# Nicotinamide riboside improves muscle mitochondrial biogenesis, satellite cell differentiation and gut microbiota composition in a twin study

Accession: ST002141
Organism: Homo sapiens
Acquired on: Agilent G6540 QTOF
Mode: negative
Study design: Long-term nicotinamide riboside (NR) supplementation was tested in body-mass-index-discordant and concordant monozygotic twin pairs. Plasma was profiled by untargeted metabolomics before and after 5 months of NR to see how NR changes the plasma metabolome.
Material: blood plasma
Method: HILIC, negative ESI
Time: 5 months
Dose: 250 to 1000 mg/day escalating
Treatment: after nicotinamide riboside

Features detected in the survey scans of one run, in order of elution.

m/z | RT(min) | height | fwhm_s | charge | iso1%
643.004 | 6.01 | 8.5e2 | 22 | - | -
563.006 | 6.01 | 8.4e2 | 9 | - | -
450.995 | 6.02 | 9.8e2 | 17 | - | -
302.991 | 6.02 | 8.6e2 | 18 | - | -
537.002 | 6.03 | 8.6e2 | 31 | - | -
655.000 | 6.03 | 8.2e2 | 28 | - | -
487.000 | 6.04 | 9.6e2 | 29 | - | -
400.995 | 6.04 | 8.8e2 | 16 | - | -
531.001 | 6.04 | 8.1e2 | 14 | - | -
494.997 | 6.04 | 8.1e2 | 18 | - | -
274.994 | 6.05 | 1.1e3 | 7 | - | -
416.996 | 6.06 | 1.0e3 | 15 | - | -
380.995 | 6.06 | 8.3e2 | 9 | - | -
682.999 | 6.06 | 8.0e2 | 6 | - | -
294.985 | 6.07 | 1.1e3 | 9 | - | -
440.997 | 6.07 | 1.0e3 | 7 | - | -
318.990 | 6.07 | 9.4e2 | 6 | - | -
482.999 | 6.07 | 8.3e2 | 12 | - | -
472.997 | 6.08 | 9.9e2 | 35 | - | -
334.994 | 6.08 | 9.6e2 | 21 | - | -
411.000 | 6.08 | 9.1e2 | 6 | - | -
420.999 | 6.08 | 8.8e2 | 17 | - | -
488.997 | 6.08 | 8.6e2 | 9 | - | -
317.005 | 6.09 | 8.5e2 | 4 | - | -
350.992 | 6.09 | 8.3e2 | 5 | - | -
382.996 | 6.10 | 9.9e2 | 13 | - | -
402.999 | 6.10 | 8.1e2 | 5 | - | -
523.000 | 6.11 | 1.0e3 | 14 | - | -
632.997 | 6.11 | 8.3e2 | 12 | - | -
711.003 | 6.11 | 8.2e2 | 17 | - | -
528.997 | 6.11 | 8.1e2 | 4 | - | -
338.993 | 6.13 | 1.0e3 | 17 | - | -
561.000 | 6.13 | 9.0e2 | 28 | - | -
504.997 | 6.13 | 8.6e2 | 25 | - | -
350.991 | 6.15 | 1.1e3 | 6 | - | -
596.996 | 6.15 | 8.8e2 | 9 | - | -
615.003 | 6.15 | 8.7e2 | 12 | - | -
444.989 | 6.15 | 8.3e2 | 9 | - | -
344.984 | 6.15 | 8.2e2 | 6 | - | -
648.999 | 6.17 | 1.1e3 | 17 | - | -
550.997 | 6.17 | 8.7e2 | 11 | - | -
520.998 | 6.17 | 8.6e2 | 10 | - | -
669.003 | 6.17 | 8.3e2 | 26 | - | -
478.998 | 6.18 | 1.1e3 | 21 | - | -
438.995 | 6.18 | 9.1e2 | 23 | - | -
612.996 | 6.18 | 8.6e2 | 36 | - | -
506.996 | 6.18 | 8.5e2 | 7 | - | -
623.000 | 6.18 | 8.4e2 | 20 | - | -
645.003 | 6.18 | 8.4e2 | 15 | - | -
316.990 | 6.18 | 8.0e2 | 10 | - | -
294.985 | 6.19 | 1.0e3 | 5 | - | -
258.999 | 6.19 | 8.3e2 | 6 | - | -
624.995 | 6.20 | 8.3e2 | 15 | - | -
554.993 | 6.22 | 1.0e3 | 6 | - | -
695.004 | 6.23 | 8.4e2 | 13 | - | -
598.999 | 6.24 | 1.1e3 | 21 | - | -
493.002 | 6.24 | 8.5e2 | 5 | - | -
440.997 | 6.25 | 1.2e3 | 16 | - | -
326.994 | 6.25 | 1.0e3 | 17 | - | -
408.996 | 6.25 | 9.4e2 | 6 | - | -
546.997 | 6.25 | 8.9e2 | 28 | - | -
388.999 | 6.25 | 8.9e2 | 6 | - | -
230.987 | 6.25 | 8.5e2 | 10 | - | -
518.989 | 6.25 | 8.4e2 | 6 | - | -
586.997 | 6.25 | 8.3e2 | 7 | - | -
468.995 | 6.26 | 1.1e3 | 9 | - | -
356.997 | 6.26 | 1.0e3 | 17 | - | -
386.994 | 6.26 | 9.9e2 | 11 | - | -
400.997 | 6.26 | 9.8e2 | 29 | - | -
522.990 | 6.26 | 9.8e2 | 8 | - | -
406.994 | 6.26 | 9.3e2 | 78 | - | -
331.994 | 6.26 | 9.3e2 | 2 | - | -
452.999 | 6.26 | 8.9e2 | 9 | - | -
438.993 | 6.26 | 8.8e2 | 7 | - | -
510.998 | 6.26 | 8.8e2 | 34 | - | -
435.000 | 6.26 | 8.8e2 | 24 | - | -
681.000 | 6.26 | 8.5e2 | 15 | - | -
308.998 | 6.27 | 1.2e3 | 44 | - | -
350.995 | 6.27 | 1.1e3 | 9 | - | -
276.992 | 6.27 | 1.1e3 | 8 | - | -
336.993 | 6.27 | 1.1e3 | 18 | - | -
466.998 | 6.27 | 1.0e3 | 45 | - | -
498.997 | 6.27 | 1.0e3 | 28 | - | -
283.003 | 6.27 | 9.4e2 | 11 | - | -
619.000 | 6.27 | 9.1e2 | 77 | - | -
432.997 | 6.27 | 8.6e2 | 24 | - | -
333.000 | 6.27 | 8.4e2 | 9 | - | -
382.993 | 6.27 | 8.3e2 | 4 | - | -
380.993 | 6.27 | 8.3e2 | 5 | - | -
608.996 | 6.27 | 8.3e2 | 17 | - | -
819.004 | 6.27 | 8.1e2 | 24 | - | -
679.004 | 6.27 | 8.0e2 | 7 | - | -
376.990 | 6.28 | 1.1e3 | 34 | - | -
663.006 | 6.28 | 9.9e2 | 7 | - | -
356.989 | 6.28 | 9.7e2 | 8 | - | -
451.000 | 6.28 | 9.3e2 | 5 | - | -
318.993 | 6.28 | 8.9e2 | 7 | - | -
921.011 | 6.28 | 8.7e2 | 10 | - | -
416.997 | 6.28 | 8.5e2 | 21 | - | -
422.996 | 6.29 | 1.0e3 | 8 | - | -
500.996 | 6.29 | 9.7e2 | 46 | - | -
434.992 | 6.29 | 9.3e2 | 9 | - | -
486.997 | 6.29 | 9.2e2 | 26 | - | -
554.998 | 6.29 | 8.8e2 | 4 | - | -
591.001 | 6.29 | 8.5e2 | 15 | - | -
519.000 | 6.29 | 8.4e2 | 4 | - | -
729.006 | 6.30 | 9.5e2 | 4 | - | -
398.990 | 6.30 | 9.1e2 | 15 | - | -
564.996 | 6.30 | 8.8e2 | 29 | - | -
540.996 | 6.30 | 8.7e2 | 29 | - | -
284.997 | 6.30 | 8.6e2 | 13 | - | -
470.999 | 6.30 | 8.1e2 | 17 | - | -
474.996 | 6.30 | 8.1e2 | 22 | - | -
268.987 | 6.31 | 1.1e3 | 16 | - | -
232.933 | 6.31 | 1.0e3 | 8 | - | -
516.997 | 6.31 | 8.7e2 | 48 | - | -
394.992 | 6.31 | 8.3e2 | 20 | - | -
449.007 | 6.31 | 8.3e2 | 6 | - | -
370.993 | 6.31 | 8.3e2 | 22 | - | -
358.995 | 6.32 | 1.2e3 | 53 | - | -
490.994 | 6.32 | 9.7e2 | 28 | - | -
534.996 | 6.32 | 9.4e2 | 14 | - | -
532.994 | 6.32 | 8.3e2 | 32 | - | -
294.985 | 6.33 | 1.0e3 | 4 | - | -
426.994 | 6.33 | 8.2e2 | 13 | - | -
673.006 | 6.33 | 8.1e2 | 15 | - | -
604.997 | 6.35 | 9.1e2 | 29 | - | -
526.996 | 6.35 | 9.1e2 | 8 | - | -
314.991 | 6.36 | 1.1e3 | 28 | - | -
306.996 | 6.36 | 9.2e2 | 17 | - | -
599.007 | 6.36 | 9.2e2 | 4 | - | -
488.997 | 6.37 | 9.2e2 | 9 | - | -
520.999 | 6.37 | 9.0e2 | 5 | - | -
708.998 | 6.37 | 8.8e2 | 9 | - | -
420.992 | 6.37 | 8.6e2 | 12 | - | -
378.996 | 6.38 | 9.6e2 | 55 | - | -
402.989 | 6.38 | 9.5e2 | 4 | - | -
582.996 | 6.38 | 8.7e2 | 8 | - | -
291.085 | 6.39 | 1.1e3 | 5 | - | -
350.991 | 6.39 | 1.0e3 | 23 | - | -
340.999 | 6.39 | 8.2e2 | 7 | - | -
1405.014 | 6.40 | 1.2e3 | 6 | 1 | 38
1035.012 | 6.40 | 1.2e3 | 7 | - | -
1382.024 | 6.41 | 1.0e3 | 5 | 1 | 108
446.999 | 6.41 | 8.5e2 | 6 | - | -
384.992 | 6.41 | 8.5e2 | 20 | - | -
484.990 | 6.42 | 9.8e2 | 5 | - | -
710.992 | 6.42 | 8.6e2 | 11 | - | -
734.983 | 6.42 | 8.3e2 | 9 | - | -
338.994 | 6.42 | 8.3e2 | 10 | - | -
118.993 | 6.42 | 8.2e2 | 17 | - | -
470.991 | 6.42 | 8.2e2 | 9 | - | -
547.001 | 6.43 | 1.1e3 | 7 | - | -
584.997 | 6.43 | 9.4e2 | 28 | - | -
345.999 | 6.43 | 8.7e2 | 7 | - | -
394.989 | 6.43 | 8.6e2 | 8 | - | -
589.002 | 6.43 | 8.1e2 | 4 | - | -
522.993 | 6.44 | 8.4e2 | 5 | - | -
1057.006 | 6.44 | 8.1e2 | 13 | 1 | 100
1057.993 | 6.45 | 1.0e3 | 7 | - | -
534.993 | 6.45 | 8.2e2 | 23 | - | -
601.001 | 6.45 | 8.2e2 | 28 | - | -
664.994 | 6.45 | 8.0e2 | 7 | - | -
424.992 | 6.46 | 8.4e2 | 6 | - | -
396.994 | 6.47 | 9.1e2 | 21 | - | -
551.001 | 6.48 | 1.1e3 | 13 | - | -
94.995 | 6.48 | 8.9e2 | 12 | - | -
244.990 | 6.49 | 9.2e2 | 7 | - | -
529.008 | 6.49 | 8.6e2 | 4 | - | -
597.000 | 6.49 | 8.3e2 | 31 | - | -
370.994 | 6.49 | 8.2e2 | 36 | - | -
174.089 | 6.50 | 1.3e3 | 3 | - | -
244.985 | 6.50 | 1.2e3 | 10 | - | -
294.986 | 6.50 | 9.7e2 | 15 | - | -
482.994 | 6.50 | 9.4e2 | 13 | - | -
340.992 | 6.51 | 1.1e3 | 4 | - | -
502.996 | 6.51 | 8.7e2 | 10 | - | -
218.988 | 6.52 | 8.7e2 | 7 | - | -
558.991 | 6.52 | 8.3e2 | 8 | - | -
180.990 | 6.53 | 9.4e2 | 9 | - | -
566.998 | 6.53 | 8.5e2 | 32 | - | -
528.995 | 6.53 | 8.1e2 | 15 | - | -
300.993 | 6.54 | 9.8e2 | 56 | - | -
484.999 | 6.54 | 8.2e2 | 12 | - | -
593.001 | 6.54 | 8.1e2 | 9 | - | -
813.003 | 6.55 | 9.1e2 | 6 | - | -
354.987 | 6.55 | 9.0e2 | 9 | - | -
654.999 | 6.55 | 9.0e2 | 53 | - | -
346.991 | 6.55 | 8.8e2 | 24 | - | -
544.995 | 6.55 | 8.3e2 | 17 | - | -
316.991 | 6.55 | 8.2e2 | 4 | - | -
408.993 | 6.56 | 1.2e3 | 15 | - | -
291.005 | 6.56 | 1.0e3 | 15 | - | -
434.995 | 6.56 | 8.6e2 | 7 | - | -
368.993 | 6.57 | 1.0e3 | 20 | - | -
505.000 | 6.57 | 9.0e2 | 29 | - | -
420.998 | 6.58 | 8.7e2 | 9 | - | -
218.990 | 6.59 | 1.1e3 | 10 | - | -
456.994 | 6.59 | 9.1e2 | 8 | - | -
250.994 | 6.59 | 9.1e2 | 20 | - | -
